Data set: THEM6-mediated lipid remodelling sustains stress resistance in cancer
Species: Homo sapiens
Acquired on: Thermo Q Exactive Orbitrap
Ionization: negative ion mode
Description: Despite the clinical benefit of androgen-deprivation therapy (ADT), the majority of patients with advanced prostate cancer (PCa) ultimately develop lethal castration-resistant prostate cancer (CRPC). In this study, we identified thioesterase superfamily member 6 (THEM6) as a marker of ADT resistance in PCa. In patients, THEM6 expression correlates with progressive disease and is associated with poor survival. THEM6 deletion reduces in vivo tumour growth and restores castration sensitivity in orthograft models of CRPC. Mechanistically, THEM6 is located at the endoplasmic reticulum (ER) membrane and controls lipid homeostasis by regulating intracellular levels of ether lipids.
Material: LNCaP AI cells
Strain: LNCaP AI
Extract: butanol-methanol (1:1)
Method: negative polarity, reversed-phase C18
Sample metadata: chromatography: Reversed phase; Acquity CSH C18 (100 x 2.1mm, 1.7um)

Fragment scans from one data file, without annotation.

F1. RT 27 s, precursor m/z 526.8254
masses = [56.895,294.849,312.860,330.870];
heights = [3,24,100,54];

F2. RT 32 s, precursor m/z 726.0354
masses = [78.958,198.918,240.929,282.038,300.050,300.949,312.950,384.983,401.998,424.978,444.008,495.020,585.055,606.075,628.057,629.064];
heights = [10,8,8,10,3,8,6,8,36,18,11,7,13,10,100,3];

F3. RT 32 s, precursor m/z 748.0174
masses = [81.881,162.211,262.914,401.996,435.179,625.420,628.057];
heights = [38,48,63,61,56,48,100];

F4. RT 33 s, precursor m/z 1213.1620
masses = [96.969,158.926,176.936,272.957,282.039,300.049,323.028,362.005,384.985,402.995,606.075];
heights = [4,6,3,11,14,3,6,10,31,13,100];

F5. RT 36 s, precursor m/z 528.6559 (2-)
masses = [92.928,102.957,104.954,112.986,170.945,172.023,172.941,180.973,238.932,240.929,248.960,308.916,324.838,392.824];
heights = [3,75,100,58,13,14,20,11,25,58,12,13,8,6];

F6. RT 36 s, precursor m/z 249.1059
masses = [112.986];
heights = [100];

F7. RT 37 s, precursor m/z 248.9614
masses = [112.986];
heights = [100];

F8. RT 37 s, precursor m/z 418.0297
masses = [112.986,128.035,160.007,181.989,199.016,214.050,304.053,316.052,350.041,351.043,372.021];
heights = [16,4,8,21,7,6,29,12,100,4,4];

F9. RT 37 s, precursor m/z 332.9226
masses = [112.986,180.973];
heights = [100,5];

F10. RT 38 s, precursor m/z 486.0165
masses = [92.928,102.957,112.986,180.973,181.989,214.049,248.961,266.880,304.054,318.853,334.867,350.041,351.044,372.024,418.027];
heights = [3,5,52,4,5,3,4,4,18,3,5,100,4,4,10];

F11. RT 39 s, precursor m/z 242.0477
masses = [89.024,100.968,168.028,168.043,174.060,242.047];
heights = [6,22,6,4,100,9];

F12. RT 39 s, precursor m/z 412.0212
masses = [99.014,102.957,160.007,176.910,181.989,199.016,244.897,253.027,260.893,289.893,294.072,310.870,320.027,328.059,344.038,366.015];
heights = [3,5,6,7,16,4,19,5,17,4,6,6,20,100,4,31];

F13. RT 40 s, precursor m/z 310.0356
masses = [68.995,78.959,89.024,96.970,100.968,107.857,112.986,133.134,168.028,174.059,191.081,196.042,216.048,216.847,225.985,242.047,242.175,264.158];
heights = [18,6,4,6,6,4,96,4,21,63,4,49,100,4,5,16,8,10];

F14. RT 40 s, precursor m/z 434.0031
masses = [56.082,67.881,102.957,185.916,200.802,304.053,307.073,350.040,419.487];
heights = [14,14,15,16,17,28,16,100,19];

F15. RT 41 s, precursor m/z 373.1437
masses = [59.013,113.024,135.066,179.068,238.107,255.080,373.144];
heights = [39,13,11,7,7,100,77];

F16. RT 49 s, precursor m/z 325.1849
masses = [56.001,61.966,73.969,74.018,325.185];
heights = [2,2,2,2,100];

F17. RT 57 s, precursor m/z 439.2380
masses = [78.910,96.960,96.970,148.008,282.341,439.237];
heights = [2,10,4,2,2,100];

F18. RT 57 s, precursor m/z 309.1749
masses = [83.320,91.323,96.960,108.670,150.588,252.559,278.356,293.306,309.174];
heights = [1,3,13,1,1,1,1,1,100];

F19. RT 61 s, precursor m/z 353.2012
masses = [57.034,78.959,96.960,96.970,198.918,216.928,298.824,316.841,353.201];
heights = [1,1,12,8,7,4,1,1,100];

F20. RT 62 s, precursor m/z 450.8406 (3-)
masses = [96.970,123.016,125.934,198.918,204.347,216.929,316.839,334.851,352.861,353.201,362.191,362.555,396.797,414.806,549.907,798.289];
heights = [9,3,3,45,4,100,61,65,17,34,4,4,15,5,4,5];

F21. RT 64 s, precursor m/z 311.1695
masses = [54.565,59.361,60.321,60.473,86.211,96.483,99.309,124.133,126.316,193.160,311.169];
heights = [1,1,1,1,1,1,1,1,1,1,100];

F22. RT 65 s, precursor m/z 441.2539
masses = [61.050,96.960,313.765,441.253];
heights = [1,9,1,100];

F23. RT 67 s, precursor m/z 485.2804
masses = [91.006,96.960,239.253,351.392,485.279];
heights = [1,6,1,1,100];

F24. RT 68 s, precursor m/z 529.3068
masses = [69.926,96.022,255.818,287.978,351.175,390.679,451.780,496.318,529.305];
heights = [2,2,3,3,3,3,3,3,100];

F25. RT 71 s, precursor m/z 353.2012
masses = [78.959,96.960,96.970,121.033,198.918,205.838,216.928,316.839,329.892,353.201];
heights = [12,6,35,2,31,3,17,5,3,100];

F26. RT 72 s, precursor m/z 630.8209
masses = [434.866,487.120];
heights = [100,73];

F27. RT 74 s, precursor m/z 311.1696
masses = [92.168,133.370,183.012,311.169];
heights = [1,1,2,100];

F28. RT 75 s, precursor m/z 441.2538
masses = [58.064,74.008,96.960,105.077,352.026,441.253];
heights = [5,4,5,5,6,100];

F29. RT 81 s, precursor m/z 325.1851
masses = [55.916,73.073,96.875,152.178,183.013,229.979,325.185];
heights = [1,1,1,1,2,1,100];

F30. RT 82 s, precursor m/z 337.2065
masses = [67.034,71.084,78.959,81.933,96.960,96.970,113.092,180.908,198.918,216.928,219.187,280.304,282.856,300.866,318.875,337.206];
heights = [1,1,9,1,8,23,1,1,18,13,1,1,1,14,1,100];

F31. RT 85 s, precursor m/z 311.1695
masses = [50.026,118.996,137.174,150.098,183.012,311.169];
heights = [1,1,1,1,1,100];

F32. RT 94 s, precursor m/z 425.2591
masses = [70.889,74.990,93.054,96.960,200.193,244.238,254.789,425.259];
heights = [2,1,2,9,2,1,2,100];

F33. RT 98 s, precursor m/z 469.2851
masses = [53.905,96.960,184.118,326.230,392.478,469.284];
heights = [2,2,2,2,2,100];

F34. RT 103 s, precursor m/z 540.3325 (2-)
masses = [224.069,255.233,480.311,481.313,910.288];
heights = [12,100,71,3,3];

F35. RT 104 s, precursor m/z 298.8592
masses = [73.828,91.323,92.177,93.184,166.730,239.468,293.221];
heights = [57,100,56,57,60,63,62];

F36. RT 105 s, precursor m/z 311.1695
masses = [60.084,62.964,86.090,147.970,186.858,290.286,311.169];
heights = [1,1,1,1,1,1,100];

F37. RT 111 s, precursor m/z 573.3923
masses = [224.069,288.293,513.370];
heights = [11,100,40];

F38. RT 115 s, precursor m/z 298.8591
masses = [62.899,160.885,298.856];
heights = [68,77,100];

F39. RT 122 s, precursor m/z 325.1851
masses = [103.216,141.469,306.816,325.185];
heights = [1,1,1,100];

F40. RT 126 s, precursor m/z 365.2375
masses = [96.960,118.107,149.864,155.063,293.098,347.101,365.237];
heights = [4,2,3,2,3,3,100];

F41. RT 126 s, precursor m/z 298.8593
masses = [77.004,81.900,99.019,216.237];
heights = [86,100,84,84];

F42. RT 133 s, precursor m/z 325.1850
masses = [63.054,116.051,183.012,306.817,325.184];
heights = [1,1,3,2,100];

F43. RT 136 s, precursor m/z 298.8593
masses = [134.034,223.193];
heights = [66,100];

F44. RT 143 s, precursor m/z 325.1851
masses = [115.961,134.092,306.820,325.185];
heights = [1,1,2,100];

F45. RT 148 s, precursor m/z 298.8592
masses = [80.882,135.950,249.093,280.810];
heights = [21,25,25,100];

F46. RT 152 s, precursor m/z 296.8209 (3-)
masses = [78.959,176.936,178.885,196.895,216.854,278.810,279.810,296.821];
heights = [11,28,3,5,5,100,5,19];

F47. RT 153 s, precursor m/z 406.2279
masses = [50.010,80.965,91.961,102.878,108.984,223.906,237.222,280.266,324.254,406.226];
heights = [5,44,6,5,5,5,12,11,33,100];

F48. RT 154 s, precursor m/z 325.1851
masses = [52.066,86.960,92.877,132.002,172.049,306.818,325.185];
heights = [1,1,1,1,1,3,100];

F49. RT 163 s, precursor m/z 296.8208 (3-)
masses = [78.959,176.936,196.895,216.854,278.810,279.810,296.820];
heights = [9,20,4,5,100,5,21];

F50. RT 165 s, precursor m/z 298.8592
masses = [73.004,78.959,169.199,280.809];
heights = [11,17,12,100];

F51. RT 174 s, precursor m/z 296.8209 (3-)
masses = [78.959,176.936,196.895,216.854,278.810,278.882,279.811,296.820];
heights = [12,24,5,4,100,4,5,20];
